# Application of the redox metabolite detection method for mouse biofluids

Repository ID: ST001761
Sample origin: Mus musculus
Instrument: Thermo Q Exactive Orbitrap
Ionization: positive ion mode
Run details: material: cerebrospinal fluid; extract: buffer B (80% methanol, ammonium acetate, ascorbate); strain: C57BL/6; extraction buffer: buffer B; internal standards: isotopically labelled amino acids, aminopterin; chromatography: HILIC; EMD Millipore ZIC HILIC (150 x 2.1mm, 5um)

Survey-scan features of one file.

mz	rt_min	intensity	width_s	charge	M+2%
203.955	13.64	5.4e4	280	-	-
118.086	13.64	2.7e4	46	-	-
378.900	13.64	2.0e4	9	-	-
465.376	13.64	1.5e4	9	-	-
180.159	13.68	2.8e4	64	-	-
251.070	13.68	2.2e4	20	-	-
212.986	13.68	2.2e4	13	-	-
832.237	13.68	2.2e4	15	-	-
172.097	13.68	1.9e4	9	-	-
202.933	13.68	1.8e4	24	-	-
140.118	13.68	1.8e4	13	-	-
165.068	13.68	1.5e4	15	-	-
125.038	13.72	2.7e4	20	-	-
120.089	13.72	2.3e4	76	-	-
203.143	13.72	1.8e4	18	-	-
375.902	13.72	1.5e4	13	-	-
194.154	13.72	1.3e4	20	-	-
145.122	13.72	1.3e4	15	-	-
576.410	13.75	3.3e4	9	-	-
241.154	13.75	2.9e4	11	-	-
620.435	13.75	2.7e4	35	-	-
261.121	13.75	2.4e4	15	-	-
415.211	13.75	2.3e4	9	-	-
438.378	13.75	1.9e4	9	-	-
327.252	13.75	1.8e4	15	-	-
166.046	13.75	1.5e4	13	-	-
340.882	13.79	2.6e4	110	-	-
164.920	13.79	2.4e4	56	-	-
278.903	13.79	1.5e4	11	-	-
167.081	13.79	1.2e4	13	-	-
125.038	13.83	3.2e4	9	-	-
213.185	13.83	1.9e4	15	-	-
172.097	13.83	1.7e4	9	-	-
275.164	13.83	1.6e4	13	-	-
166.064	13.86	2.1e4	58	-	-
759.220	13.86	2.0e4	20	-	-
187.133	13.86	1.8e4	46	-	-
250.891	13.86	1.7e4	9	-	-
115.075	13.86	1.6e4	20	-	-
304.899	13.90	2.8e4	148	-	-
396.915	13.90	2.6e4	13	-	-
116.002	13.90	2.4e4	13	-	-
521.381	13.90	2.1e4	62	-	-
191.128	13.90	1.9e4	13	-	-
252.123	13.90	1.8e4	26	-	-
136.076	13.90	1.6e4	15	-	-
126.091	13.90	1.5e4	11	-	-
202.917	13.90	1.3e4	25	-	-
405.299	13.94	2.1e4	85	-	-
127.087	13.94	1.6e4	23	-	-
157.028	13.97	2.1e4	20	-	-
166.046	13.97	1.9e4	55	-	-
239.128	13.97	1.9e4	47	-	-
223.169	13.97	1.1e4	10	-	-
170.925	14.01	2.4e4	75	-	-
312.167	14.01	2.1e4	12	-	-
164.136	14.01	2.1e4	38	-	-
664.460	14.01	1.9e4	21	-	-
448.349	14.01	1.9e4	43	-	-
155.982	14.01	1.7e4	12	-	-
234.149	14.01	1.5e4	10	-	-
125.038	14.03	3.2e4	7	-	-
237.001	14.03	1.4e4	16	-	-
148.116	14.06	3.9e4	22	-	-
418.893	14.06	1.6e4	29	-	-
267.112	14.06	1.4e4	12	-	-
213.185	14.08	2.2e4	20	-	-
175.131	14.08	1.7e4	29	-	-
124.076	14.08	1.7e4	18	-	-
239.083	14.08	1.6e4	14	-	-
165.068	14.08	1.5e4	15	-	-
152.071	14.08	1.4e4	17	-	-
437.345	14.08	1.1e4	9	-	-
231.069	14.11	2.6e4	23	-	-
182.024	14.11	2.2e4	25	-	-
261.121	14.11	2.0e4	19	-	-
187.133	14.11	1.6e4	36	-	-
156.077	14.11	1.6e4	15	-	-
167.081	14.11	1.6e4	14	-	-
221.017	14.13	2.2e4	22	-	-
169.095	14.16	3.1e4	20	-	-
125.038	14.16	2.9e4	15	-	-
415.211	14.16	2.5e4	93	-	-
118.065	14.16	1.4e4	14	-	-
154.123	14.19	2.6e4	17	-	-
79.021	14.19	1.9e4	52	-	-
217.107	14.19	1.8e4	27	-	-
240.096	14.19	1.6e4	11	-	-
150.091	14.19	1.3e4	18	-	-
353.120	14.21	3.5e4	45	-	-
199.091	14.21	3.2e4	23	-	-
685.201	14.21	3.2e4	109	-	-
380.241	14.21	3.0e4	96	-	-
327.252	14.21	2.6e4	57	-	-
238.180	14.21	2.4e4	91	-	-
250.891	14.21	2.4e4	115	-	-
183.138	14.21	2.3e4	36	-	-
278.268	14.21	2.1e4	57	-	-
277.179	14.21	2.0e4	17	-	-
177.109	14.21	1.9e4	17	-	-
457.157	14.21	1.7e4	21	-	-
278.247	14.21	1.4e4	11	-	-
488.357	14.24	3.0e4	56	-	-
435.300	14.24	3.0e4	15	-	-
409.182	14.24	2.7e4	41	-	-
572.487	14.24	2.7e4	74	-	-
143.118	14.24	1.9e4	9	-	-
226.086	14.24	1.8e4	17	-	-
262.165	14.24	1.6e4	18	-	-
220.133	14.24	1.5e4	8	-	-
174.112	14.24	1.4e4	18	-	-
164.128	14.24	1.4e4	8	-	-
289.273	14.24	1.3e4	8	-	-
143.081	14.24	1.2e4	12	-	-
424.363	14.26	2.2e4	27	-	-
129.102	14.26	2.1e4	35	-	-
318.900	14.26	2.0e4	38	-	-
375.902	14.26	1.9e4	20	-	-
227.200	14.26	1.9e4	29	-	-
199.133	14.26	1.9e4	24	-	-
136.112	14.26	1.8e4	18	-	-
126.066	14.26	1.7e4	11	-	-
302.868	14.26	1.6e4	38	-	-
284.867	14.26	1.6e4	18	-	-
297.057	14.26	1.6e4	23	-	-
221.074	14.26	1.5e4	18	-	-
343.895	14.26	1.5e4	15	-	-
221.138	14.26	1.3e4	23	-	-
180.102	14.26	1.2e4	15	-	-
187.096	14.29	1.5e4	14	-	-
154.948	14.31	2.1e4	53	-	-
193.159	14.31	1.8e4	93	-	-
294.206	14.31	1.6e4	15	-	-
164.107	14.31	1.6e4	14	-	-
275.163	14.31	1.5e4	20	-	-
279.180	14.31	1.1e4	9	-	-
246.181	14.34	4.1e4	20	-	-
350.326	14.34	2.5e4	62	-	-
493.349	14.34	2.5e4	60	-	-
468.389	14.34	2.5e4	20	-	-
344.891	14.34	2.4e4	84	-	-
444.331	14.34	2.4e4	53	-	-
394.352	14.34	2.4e4	26	-	-
362.210	14.34	1.5e4	8	-	-
413.884	14.34	1.3e4	15	-	-
492.404	14.36	3.1e4	33	-	-
438.378	14.36	3.0e4	44	-	-
557.245	14.36	3.0e4	41	-	-
171.959	14.36	2.7e4	23	-	-
512.415	14.36	2.6e4	18	-	-
327.077	14.36	2.4e4	46	-	-
472.339	14.36	2.3e4	24	-	-
400.885	14.36	2.2e4	53	-	-
159.157	14.36	1.9e4	82	-	-
170.117	14.36	1.9e4	29	-	-
235.154	14.36	1.7e4	34	-	-
125.038	14.39	2.2e4	11	-	-
278.903	14.39	1.9e4	15	-	-
308.279	14.39	1.6e4	21	-	-
140.107	14.39	1.3e4	11	-	-
375.925	14.39	1.2e4	11	-	-
400.253	14.39	1.2e4	9	-	-
156.102	14.41	2.0e4	29	-	-
261.946	14.41	1.9e4	26	-	-
188.941	14.41	1.5e4	12	-	-
116.016	14.41	1.5e4	35	-	-
170.165	14.44	2.1e4	39	-	-
118.068	14.44	2.1e4	55	-	-
200.201	14.44	1.8e4	63	-	-
620.435	14.46	4.0e4	11	-	-
98.984	14.46	3.7e4	9	-	-
360.362	14.46	3.1e4	57	-	-
116.053	14.46	2.8e4	30	-	-
482.404	14.46	2.7e4	96	-	-
332.005	14.46	2.5e4	99	-	-
234.149	14.46	2.2e4	15	-	-
570.456	14.46	2.1e4	32	-	-
380.336	14.46	2.1e4	12	-	-
488.300	14.46	2.0e4	35	-	-
374.856	14.46	1.9e4	18	-	-
283.224	14.46	1.5e4	8	-	-
250.994	14.46	1.4e4	8	-	-
153.102	14.46	1.4e4	14	-	-
204.087	14.49	2.7e4	14	-	-
87.044	14.49	2.1e4	59	-	-
368.425	14.49	1.5e4	8	-	-
225.185	14.49	1.5e4	18	-	-
251.978	14.49	1.3e4	11	-	-
218.936	14.51	2.1e4	100	-	-
252.123	14.54	2.5e4	65	-	-
212.164	14.54	1.8e4	55	-	-
362.210	14.54	1.8e4	27	-	-
125.060	14.54	1.7e4	33	-	-
131.107	14.54	1.7e4	47	-	-
375.902	14.54	1.7e4	11	-	-
178.903	14.54	1.6e4	53	-	-
125.038	14.56	3.2e4	20	-	-
121.040	14.56	3.1e4	65	-	-
437.345	14.56	2.4e4	27	-	-
160.181	14.56	1.6e4	14	-	-
